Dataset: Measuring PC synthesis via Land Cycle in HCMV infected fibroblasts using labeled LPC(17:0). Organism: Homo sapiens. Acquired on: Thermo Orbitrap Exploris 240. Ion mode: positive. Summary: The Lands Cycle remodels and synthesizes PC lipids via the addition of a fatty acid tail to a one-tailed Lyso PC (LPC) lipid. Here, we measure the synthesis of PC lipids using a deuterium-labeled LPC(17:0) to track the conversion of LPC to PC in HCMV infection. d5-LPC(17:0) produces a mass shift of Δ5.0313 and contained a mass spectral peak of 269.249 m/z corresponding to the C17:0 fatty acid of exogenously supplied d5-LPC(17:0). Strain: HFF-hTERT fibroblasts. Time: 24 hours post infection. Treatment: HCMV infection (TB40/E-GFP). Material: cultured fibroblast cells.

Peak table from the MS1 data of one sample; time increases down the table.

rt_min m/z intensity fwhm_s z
0.47 513.843 7.8e4 2 -
1.10 513.843 3.4e5 7 -
1.41 658.511 6.8e4 4 -
1.43 662.518 9.9e4 8 -
1.43 749.751 8.0e4 4 -
1.43 209.117 7.6e4 33 -
1.43 1068.215 6.2e4 4 -
1.44 774.528 4.1e5 14 -
1.44 666.525 3.8e5 23 -
1.44 762.620 2.8e5 13 -
1.44 757.664 2.5e5 6 -
1.44 773.492 2.5e5 22 -
1.44 768.536 2.5e5 16 -
1.44 1278.332 2.4e5 10 -
1.44 759.661 1.9e5 9 -
1.44 374.735 1.7e5 27 -
1.44 752.709 1.7e5 12 -
1.44 758.626 1.6e5 8 -
1.44 256.821 1.4e5 40 -
1.44 778.522 1.4e5 11 -
1.44 747.754 1.1e5 11 -
1.44 745.757 8.3e4 13 -
1.44 258.818 8.2e4 27 -
1.44 1301.186 8.1e4 7 -
1.44 376.732 8.0e4 7 -
1.44 1266.423 6.9e4 8 -
1.44 466.259 6.8e4 9 -
1.44 756.703 6.8e4 10 -
1.44 1295.675 5.9e4 7 1
1.44 751.748 5.9e4 7 -
1.45 779.483 5.2e5 19 -
1.45 775.489 4.9e5 14 1
1.45 1306.067 4.7e5 21 1
1.45 770.533 4.2e5 16 -
1.45 767.575 3.4e5 16 -
1.45 490.652 2.9e5 30 -
1.45 432.694 2.8e5 27 -
1.45 954.320 2.8e5 26 -
1.45 488.655 2.6e5 29 -
1.45 1283.287 2.5e5 10 -
1.45 372.738 2.5e5 25 -
1.45 1285.284 2.5e5 11 -
1.45 776.525 2.5e5 12 -
1.45 760.623 2.4e5 12 -
1.45 610.563 2.4e5 16 -
1.45 492.649 2.3e5 24 -
1.45 755.667 2.2e5 7 -
1.45 1297.191 2.0e5 18 -
1.45 788.432 1.9e5 23 -
1.45 1276.335 1.8e5 11 -
1.45 754.706 1.6e5 7 -
1.45 1284.249 1.6e5 10 -
1.45 755.459 1.5e5 6 -
1.45 894.364 1.5e5 22 -
1.45 750.712 1.4e5 7 -
1.45 254.824 1.4e5 29 -
1.45 950.881 1.3e5 5 1
1.45 1273.376 1.3e5 11 -
1.45 723.485 1.3e5 13 -
1.45 1275.373 1.3e5 12 -
1.45 1294.233 1.2e5 6 -
1.45 754.461 1.1e5 17 -
1.45 846.391 1.0e5 12 -
1.45 955.836 1.0e5 13 1
1.45 693.507 1.0e5 12 -
1.45 949.882 1.0e5 14 -
1.45 1070.756 1.0e5 5 -
1.45 869.379 1.0e5 7 -
1.45 1372.013 9.3e4 16 -
1.45 1061.362 9.2e4 7 -
1.45 695.504 8.8e4 10 -
1.45 949.402 8.8e4 9 -
1.45 1062.841 8.8e4 11 -
1.45 1311.096 8.1e4 21 -
1.45 1296.230 7.8e4 6 -
1.45 773.566 7.8e4 7 -
1.45 748.715 7.5e4 7 -
1.45 1268.420 7.4e4 10 -
1.45 1279.367 7.2e4 8 -
1.45 661.519 7.2e4 8 -
1.45 1029.386 6.5e4 5 -
1.45 1028.907 5.9e4 7 -
1.47 1308.064 5.3e5 17 1
1.47 772.530 5.1e5 14 -
1.47 769.572 3.5e5 14 -
1.47 765.578 3.5e5 13 -
1.47 608.566 3.5e5 26 -
1.47 1312.058 3.4e5 21 -
1.47 896.361 3.1e5 17 -
1.47 430.697 2.9e5 35 -
1.47 726.480 2.6e5 10 -
1.47 764.617 2.6e5 8 -
1.47 1288.243 2.5e5 12 -
1.47 550.608 2.4e5 23 -
1.47 1290.240 2.1e5 11 -
1.47 1012.278 1.9e5 15 -
1.47 763.581 1.8e5 12 -
1.47 428.699 1.7e5 26 -
1.47 1294.160 1.6e5 18 -
1.47 766.614 1.6e5 12 -
1.47 836.406 1.5e5 10 -
1.47 1282.326 1.4e5 7 -
1.47 602.575 1.3e5 7 -
1.47 1299.189 1.1e5 12 -
1.47 665.526 1.1e5 7 -
1.47 1063.840 1.1e5 4 -
1.47 946.406 1.1e5 8 1
1.47 1274.337 1.1e5 11 -
1.47 1066.318 1.0e5 9 -
1.47 1214.691 1.0e5 7 -
1.47 753.670 9.5e4 12 -
1.47 1055.408 9.3e4 7 -
1.47 942.449 8.7e4 7 -
1.47 906.346 8.7e4 16 -
1.47 1337.044 8.7e4 10 -
1.47 612.560 8.6e4 26 -
1.47 1277.370 8.3e4 6 -
1.47 1058.885 8.3e4 6 -
1.47 949.365 8.2e4 11 -
1.47 774.009 8.2e4 6 -
1.47 766.539 7.6e4 7 -
1.47 777.005 7.0e4 7 -
1.47 1298.635 7.0e4 7 1
1.47 1661.807 6.5e4 17 -
1.48 958.314 5.4e5 20 -
1.48 842.397 4.2e5 13 1
1.48 898.358 4.1e5 25 1
1.48 1293.198 3.4e5 14 1
1.48 1298.153 3.1e5 12 -
1.48 902.352 2.8e5 22 -
1.48 546.614 2.4e5 24 -
1.48 771.569 2.4e5 12 -
1.48 812.419 2.3e5 9 -
1.48 811.420 2.2e5 10 -
1.48 1292.236 2.2e5 12 -
1.48 809.423 1.9e5 7 -
1.48 904.349 1.8e5 17 -
1.48 1287.280 1.8e5 6 -
1.48 1299.115 1.7e5 16 -
1.48 1309.099 1.7e5 12 -
1.48 810.422 1.6e5 13 -
1.48 1364.026 1.4e5 18 1
1.48 1216.169 1.3e5 5 -
1.48 1304.144 1.3e5 13 -
1.48 779.963 1.2e5 9 -
1.48 1425.978 1.1e5 16 -
1.48 814.416 1.1e5 14 -
1.48 761.659 1.1e5 12 -
1.48 1211.215 1.1e5 12 -
1.48 1395.002 1.0e5 7 1
1.48 1215.171 1.0e5 7 -
1.48 780.962 1.0e5 14 1
1.48 1297.674 1.0e5 4 -
1.48 694.505 9.9e4 13 -
1.48 1284.322 9.9e4 6 -
1.48 1294.676 9.9e4 7 -
1.48 1304.588 9.1e4 12 1
1.48 1289.278 8.4e4 12 -
1.48 1287.207 8.2e4 9 -
1.48 1269.382 8.1e4 9 -
1.48 1207.737 8.0e4 7 -
1.48 1220.128 7.8e4 11 -
1.48 966.346 7.6e4 26 -
1.48 1067.797 7.3e4 3 -
1.48 1055.889 6.8e4 8 -
1.48 1218.648 6.5e4 8 -
1.48 1222.124 6.5e4 6 1
1.48 1065.800 6.4e4 12 -
1.48 1301.147 5.8e4 9 -
1.49 777.486 5.5e5 23 1
1.49 960.311 3.5e5 22 -
1.49 1303.109 3.2e5 14 1
1.49 1301.112 3.0e5 13 -
1.49 1291.201 2.6e5 12 1
1.49 1286.247 2.5e5 12 -
1.49 781.480 2.5e5 24 -
1.49 962.308 2.2e5 22 -
1.49 1281.291 2.0e5 7 -
1.49 752.463 1.5e5 7 -
1.49 783.477 1.5e5 13 -
1.49 720.489 1.3e5 11 -
1.49 753.462 1.3e5 12 -
1.49 1136.184 1.3e5 22 -
1.49 1301.629 1.2e5 12 1
1.49 776.450 1.2e5 11 -
1.49 948.884 1.2e5 11 -
1.49 953.839 1.1e5 10 -
1.49 1316.052 1.1e5 17 -
1.49 1271.379 1.1e5 7 -
1.49 728.477 1.0e5 23 -
1.49 964.305 1.0e5 28 -
1.49 1427.975 9.9e4 10 -
1.49 1297.118 9.6e4 12 -
1.49 872.374 9.5e4 6 -
1.49 1022.264 9.4e4 22 -
1.49 986.295 9.2e4 11 -
1.49 790.429 8.8e4 12 -
1.49 1070.238 8.8e4 24 -
1.49 834.238 8.1e4 6 -
1.49 1138.181 7.4e4 13 -
1.49 1060.845 7.4e4 8 -
1.49 1264.426 6.8e4 8 -
1.49 1374.011 6.5e4 10 -
1.49 868.381 6.3e4 6 -
1.49 1080.223 6.0e4 13 -
1.49 1779.928 5.5e4 6 -
1.51 778.447 4.6e5 29 1
1.51 956.317 4.1e5 23 1
1.51 606.569 3.8e5 30 -
1.51 1304.070 3.4e5 14 -
1.51 724.483 3.1e5 13 1
1.51 1296.156 2.6e5 10 1
1.51 604.572 2.3e5 33 -
1.51 1307.103 2.3e5 16 -
1.51 1302.147 2.0e5 14 -
1.51 434.691 2.0e5 23 -
1.51 1302.074 1.7e5 14 -
1.51 1074.232 1.6e5 23 1
1.51 1130.193 1.6e5 19 -
1.51 1280.328 1.5e5 11 -
1.51 1078.226 1.4e5 13 -
1.51 544.617 1.3e5 16 -
1.51 751.465 1.2e5 6 -
1.51 950.363 1.2e5 7 -
1.51 1279.294 1.1e5 17 -
1.51 1541.895 1.1e5 7 -
1.51 756.458 9.7e4 14 -
1.51 1485.933 9.6e4 20 -
1.51 670.519 9.5e4 22 -
1.51 966.302 8.7e4 21 -
1.51 1059.365 8.5e4 10 1
1.51 1070.275 8.4e4 6 -
1.51 945.926 8.3e4 5 -
1.51 1057.368 8.3e4 7 -
1.51 1032.864 8.1e4 3 -
1.51 895.400 7.7e4 12 -
1.51 1487.931 7.5e4 7 -
1.51 988.292 7.3e4 12 -
1.51 1250.105 6.8e4 21 -
1.51 1421.984 6.5e4 14 -
1.52 664.528 3.7e5 23 -
1.52 840.400 3.7e5 23 1
1.52 838.403 3.2e5 23 1
1.52 548.611 2.9e5 34 -
1.52 1300.150 2.7e5 14 -
1.52 722.486 2.2e5 24 -
1.52 335.106 1.8e5 12 -
1.52 1072.235 1.4e5 19 -
1.52 951.362 1.4e5 12 1
1.52 1289.205 1.4e5 11 -
1.52 353.222 1.2e5 22 -
1.52 1071.755 9.2e4 6 -
1.52 1299.152 9.1e4 11 -
1.52 800.502 8.8e4 27 -
1.52 952.841 8.4e4 6 -
1.52 674.556 7.6e4 30 -
1.52 1210.215 7.2e4 6 -
1.52 815.414 7.1e4 12 -
1.52 1219.646 6.8e4 12 -
1.52 968.343 6.5e4 18 -
1.52 1339.040 6.4e4 9 -
1.52 1298.672 6.3e4 9 1
1.52 217.105 5.7e4 11 -
1.54 662.531 2.1e5 21 -
1.54 1368.020 1.9e5 15 -
1.54 813.417 1.3e5 10 -
1.54 1370.017 1.3e5 17 -
1.54 954.837 1.3e5 12 -
1.54 1481.939 1.2e5 16 -
1.54 1655.816 9.5e4 13 -
1.54 1659.809 8.9e4 17 -
1.55 1314.055 2.2e5 21 -
1.55 870.377 1.2e5 12 -
1.55 1657.813 1.2e5 12 -
1.55 370.741 8.9e4 32 -
1.55 1061.843 7.9e4 12 -
1.55 1663.802 5.9e4 13 -
1.56 1014.276 3.0e5 22 -
1.56 1018.270 2.9e5 16 -
1.56 1016.273 2.9e5 23 -
1.56 668.522 2.2e5 24 -
1.56 1134.187 1.9e5 22 -
1.56 783.440 1.9e5 13 -
1.56 1020.266 1.8e5 17 -
1.56 1076.229 1.6e5 11 -
1.56 952.323 1.5e5 22 -
1.56 1483.937 1.3e5 18 -
1.56 552.605 1.2e5 24 -
1.56 486.658 1.1e5 35 -
1.56 1065.319 9.0e4 7 -
1.56 1010.281 8.2e4 28 -
1.56 1292.162 7.7e4 7 -
1.56 1026.301 7.6e4 21 -
1.56 1306.141 7.4e4 20 -
1.56 978.371 7.1e4 16 -
1.56 740.547 6.6e4 22 -
1.58 1366.023 1.9e5 18 -
1.58 1132.190 1.7e5 21 -
1.58 959.312 1.3e5 10 -
1.58 792.470 1.3e5 29 -
1.58 954.357 9.4e4 12 -
1.58 778.965 8.6e4 12 -
1.58 1479.942 7.2e4 18 -
1.58 1293.679 5.9e4 8 -
1.58 566.671 5.9e4 21 -
1.58 794.421 5.9e4 19 -
1.58 618.595 5.7e4 9 -
1.59 231.035 1.7e5 26 -
1.59 800.412 7.3e4 29 -
1.59 777.967 6.9e4 9 -
1.59 820.560 6.2e4 14 -
1.59 1222.123 5.9e4 3 -
1.59 1190.148 5.9e4 12 -
1.59 1028.298 5.5e4 16 -
1.60 217.019 1.2e5 22 -
1.60 520.169 1.1e5 18 1
1.60 684.585 7.8e4 25 -
1.60 335.125 7.3e4 21 -
1.60 1024.304 7.0e4 19 -
1.60 773.567 6.0e4 3 -
1.60 1715.771 5.9e4 6 -
1.62 215.125 2.1e5 16 -
1.62 201.090 1.8e5 15 -
1.62 788.476 6.9e4 20 -
1.62 754.569 6.4e4 16 -
1.62 285.131 6.4e4 17 -
1.62 798.505 5.7e4 21 -
1.62 614.601 5.6e4 17 -
1.63 245.097 1.9e5 14 -
1.63 1036.331 6.0e4 18 -
1.65 331.209 1.6e5 13 -
1.65 226.951 9.4e4 20 -
1.65 244.101 9.1e4 13 -
1.65 974.288 5.5e4 9 -
1.66 367.132 2.9e5 31 -
1.66 273.167 2.4e5 15 1
1.66 225.110 1.0e5 21 -
1.66 215.106 8.6e4 12 -
1.66 794.467 8.6e4 28 -
1.66 243.137 8.2e4 13 -
1.66 213.025 7.5e4 17 -
1.66 217.107 7.2e4 10 -
1.66 425.215 5.5e4 21 -
1.67 233.078 1.2e5 14 -
1.67 796.418 9.7e4 25 -
1.67 309.227 8.4e4 19 -
1.67 1092.291 7.9e4 13 -
1.67 654.716 6.5e4 12 -
1.67 812.528 6.5e4 25 -
1.67 644.687 6.2e4 18 -
1.67 938.473 6.2e4 9 -
1.67 500.681 6.1e4 18 -
1.67 211.094 5.8e4 10 -
1.69 494.646 8.9e4 21 -
1.69 245.051 8.0e4 23 -
1.69 694.614 7.9e4 21 -
1.69 616.598 6.7e4 19 -
1.69 676.553 6.7e4 20 -
1.69 692.617 6.4e4 25 -
1.69 686.582 5.6e4 23 -
1.70 431.095 1.1e5 19 -
1.70 742.544 1.0e5 25 -
1.70 732.515 7.0e4 26 -
1.70 734.512 6.3e4 24 -
1.71 257.136 8.6e4 15 -
1.71 386.290 8.3e4 18 -
1.71 809.424 8.0e4 4 -
1.71 744.541 7.0e4 17 -
1.71 624.630 6.4e4 20 -
1.71 227.125 6.0e4 16 -
1.73 389.251 3.3e5 12 1
1.73 266.173 2.0e5 16 -
1.73 810.531 1.0e5 17 -
1.73 750.575 6.4e4 22 -
1.73 440.725 6.3e4 21 -
1.73 286.958 5.7e4 14 -
1.74 356.279 3.1e5 19 -
1.74 368.272 1.2e5 12 -
1.74 489.225 1.0e5 26 -
1.74 798.415 9.4e4 21 -
1.74 752.572 8.4e4 15 -
1.74 226.180 7.6e4 29 -
1.74 368.135 6.5e4 27 -
1.74 1034.334 6.0e4 12 -
1.74 353.116 6.0e4 30 -
1.76 596.200 5.4e5 21 1
1.76 448.296 1.6e5 12 -
1.76 790.473 1.2e5 29 -
1.76 385.299 8.5e4 20 -
1.76 634.658 7.4e4 15 -
1.76 646.684 7.3e4 11 -
1.76 770.633 6.4e4 21 -
1.76 834.237 6.3e4 9 -
1.76 390.799 6.2e4 13 -
1.76 402.824 6.0e4 10 -
1.77 216.923 1.2e5 22 -
1.77 282.204 1.1e5 13 -
1.77 802.499 9.0e4 22 -
1.77 376.732 7.2e4 28 -
1.77 217.107 5.7e4 11 -
